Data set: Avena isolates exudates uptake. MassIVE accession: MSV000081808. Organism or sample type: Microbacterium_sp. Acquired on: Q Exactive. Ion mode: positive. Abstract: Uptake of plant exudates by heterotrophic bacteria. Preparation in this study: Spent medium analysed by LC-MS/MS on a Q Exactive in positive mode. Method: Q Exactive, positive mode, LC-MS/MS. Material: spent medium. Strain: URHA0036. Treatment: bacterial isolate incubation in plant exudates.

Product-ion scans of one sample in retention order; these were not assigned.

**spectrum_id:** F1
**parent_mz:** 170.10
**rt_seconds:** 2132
170.0966   40 | 89.0718   100 | 86.1072   7 | 72.0453   37

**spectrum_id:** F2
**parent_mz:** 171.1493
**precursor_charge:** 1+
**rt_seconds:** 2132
171.1499   48 | 89.0718   100 | 72.0455   49 | 55.0556   4

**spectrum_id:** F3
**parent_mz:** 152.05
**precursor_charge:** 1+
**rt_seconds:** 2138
152.0477   100 | 83.9907   4 | 75.9138   5 | 59.0740   61
58.0662   52

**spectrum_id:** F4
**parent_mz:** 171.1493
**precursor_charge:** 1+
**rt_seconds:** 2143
171.1499   48 | 155.8158   4 | 89.0719   100 | 83.0864   6
72.0454   47

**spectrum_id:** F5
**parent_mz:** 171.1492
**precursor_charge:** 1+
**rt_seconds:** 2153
171.1498   55 | 89.0718   100 | 83.0865   8 | 72.0454   58

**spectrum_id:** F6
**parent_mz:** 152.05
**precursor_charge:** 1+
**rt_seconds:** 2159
152.0479   100 | 136.9162   5 | 59.0741   50 | 58.0662   49

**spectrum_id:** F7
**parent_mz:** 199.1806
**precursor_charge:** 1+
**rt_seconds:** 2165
111.1174   27 | 100.0763   21 | 74.0974   100 | 69.0709   32

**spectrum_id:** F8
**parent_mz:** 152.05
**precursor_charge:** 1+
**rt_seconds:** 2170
152.0479   100 | 98.5736   4 | 89.3699   4 | 75.8100   4
72.7015   4 | 64.3786   4 | 59.0740   54 | 58.0661   41
51.6258   4

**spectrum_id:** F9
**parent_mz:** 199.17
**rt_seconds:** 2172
111.1175   12 | 100.0764   21 | 74.0974   100 | 69.0710   29

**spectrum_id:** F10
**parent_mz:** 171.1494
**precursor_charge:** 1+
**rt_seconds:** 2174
171.1500   59 | 89.0719   100 | 83.0865   10 | 75.9273   4
72.0455   75

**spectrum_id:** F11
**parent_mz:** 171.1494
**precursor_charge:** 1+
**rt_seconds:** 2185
171.1492   47 | 89.0719   100 | 83.0867   7 | 72.0453   59

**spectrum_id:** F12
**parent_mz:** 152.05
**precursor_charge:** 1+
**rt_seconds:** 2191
152.0477   100 | 107.8932   6 | 59.0740   75 | 58.0662   58

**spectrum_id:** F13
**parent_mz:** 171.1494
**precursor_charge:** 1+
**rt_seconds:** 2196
171.1498   52 | 89.0719   100 | 83.0865   9 | 72.0454   60

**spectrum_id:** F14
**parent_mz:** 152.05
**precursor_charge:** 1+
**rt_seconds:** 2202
152.0475   100 | 91.1245   6 | 85.0517   6 | 59.0741   56
58.0661   57

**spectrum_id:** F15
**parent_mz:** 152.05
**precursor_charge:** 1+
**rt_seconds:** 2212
152.0478   100 | 143.1968   6 | 83.5159   6 | 68.7818   7
68.5665   6 | 65.4520   7 | 65.2696   6 | 64.8287   7
60.6273   6 | 59.0741   65 | 58.0662   70

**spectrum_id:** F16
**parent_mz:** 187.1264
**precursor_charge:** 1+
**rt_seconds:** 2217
187.1266   25 | 120.9301   4 | 114.0627   5 | 88.0224   100
83.0864   21

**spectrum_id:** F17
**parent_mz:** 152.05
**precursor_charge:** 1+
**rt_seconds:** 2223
152.0477   100 | 92.1083   6 | 59.0739   51 | 58.0662   42

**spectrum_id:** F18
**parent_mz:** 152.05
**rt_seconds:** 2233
152.0475   100 | 103.9896   6 | 89.0615   7 | 69.0601   7
59.0740   55 | 58.0662   47

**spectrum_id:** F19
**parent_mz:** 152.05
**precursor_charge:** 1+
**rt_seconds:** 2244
152.0478   100 | 69.0046   6 | 59.0740   39 | 58.0662   37

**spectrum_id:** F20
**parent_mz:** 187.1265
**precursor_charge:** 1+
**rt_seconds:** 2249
187.1276   22 | 133.0899   7 | 96.0515   6 | 88.0224   100
83.0864   12

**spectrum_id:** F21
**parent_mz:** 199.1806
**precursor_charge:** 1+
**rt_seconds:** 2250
150.1815   5 | 111.1173   22 | 100.0766   20 | 83.0868   5
74.0974   100 | 72.0455   6 | 69.0709   27

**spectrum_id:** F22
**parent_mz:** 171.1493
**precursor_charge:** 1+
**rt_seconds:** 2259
171.1500   49 | 89.0718   100 | 85.9626   5 | 83.0864   11
72.0454   64

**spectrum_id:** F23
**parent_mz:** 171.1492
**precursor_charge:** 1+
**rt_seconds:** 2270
171.1490   45 | 93.0542   5 | 89.0718   100 | 83.0865   8
72.0454   55

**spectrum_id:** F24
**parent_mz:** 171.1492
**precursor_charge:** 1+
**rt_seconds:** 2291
171.1499   61 | 89.0717   100 | 83.0866   11 | 73.9587   5
72.0453   67

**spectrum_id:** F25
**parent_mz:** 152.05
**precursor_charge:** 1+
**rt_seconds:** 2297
152.0478   100 | 91.9675   7 | 59.0741   56 | 58.0662   41

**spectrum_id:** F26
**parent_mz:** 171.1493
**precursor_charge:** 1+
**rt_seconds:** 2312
171.1497   58 | 116.9934   5 | 89.0718   100 | 83.0865   11
72.0453   53

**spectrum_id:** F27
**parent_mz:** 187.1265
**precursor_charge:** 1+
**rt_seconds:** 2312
187.1274   17 | 97.0129   4 | 88.0225   100 | 83.0864   11

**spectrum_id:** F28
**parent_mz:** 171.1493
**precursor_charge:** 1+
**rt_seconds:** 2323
171.1497   67 | 89.0719   100 | 83.0861   10 | 72.0452   57
54.9056   4

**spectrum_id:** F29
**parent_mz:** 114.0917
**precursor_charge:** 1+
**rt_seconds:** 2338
114.0921   100 | 97.0658   2 | 96.0818   3 | 79.0550   12
69.0710   12

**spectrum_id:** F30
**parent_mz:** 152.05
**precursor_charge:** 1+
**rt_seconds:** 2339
152.0477   100 | 59.0741   51 | 58.0662   49 | 53.9124   6

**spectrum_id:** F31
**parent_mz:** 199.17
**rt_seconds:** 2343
111.1175   32 | 100.0764   14 | 74.0974   100 | 69.0710   31

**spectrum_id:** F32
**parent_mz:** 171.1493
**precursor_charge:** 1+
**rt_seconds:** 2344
171.1501   50 | 89.0719   100 | 83.0867   6 | 72.0455   63
53.0166   3

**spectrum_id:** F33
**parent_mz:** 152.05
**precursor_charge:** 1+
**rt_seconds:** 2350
152.0477   100 | 143.8917   7 | 59.0740   58 | 58.0662   56
53.9511   7

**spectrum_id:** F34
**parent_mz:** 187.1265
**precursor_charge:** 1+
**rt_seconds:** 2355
187.1270   29 | 105.0489   6 | 88.0224   100 | 83.0864   26
81.0277   6

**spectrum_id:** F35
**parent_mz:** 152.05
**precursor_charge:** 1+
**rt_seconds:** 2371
152.0476   100 | 146.1119   6 | 59.0741   56 | 58.0662   45
50.9475   5

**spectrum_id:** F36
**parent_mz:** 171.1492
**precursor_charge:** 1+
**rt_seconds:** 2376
171.1494   46 | 89.0717   100 | 83.0864   9 | 72.0454   54

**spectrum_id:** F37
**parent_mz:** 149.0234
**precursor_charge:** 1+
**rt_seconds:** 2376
149.0238   100 | 121.0291   20 | 65.0396   11 | 63.0572   2

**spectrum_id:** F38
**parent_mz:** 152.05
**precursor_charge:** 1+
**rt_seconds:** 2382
152.0478   100 | 59.0767   7 | 59.0741   51 | 58.0662   35

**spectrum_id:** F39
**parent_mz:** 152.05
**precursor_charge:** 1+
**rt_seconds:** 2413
152.0479   100 | 110.9309   7 | 109.9423   6 | 59.0741   50
58.0662   45

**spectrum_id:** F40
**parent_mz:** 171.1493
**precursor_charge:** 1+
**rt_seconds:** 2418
171.1493   49 | 94.1023   4 | 89.0717   100 | 83.0865   9
72.0454   46
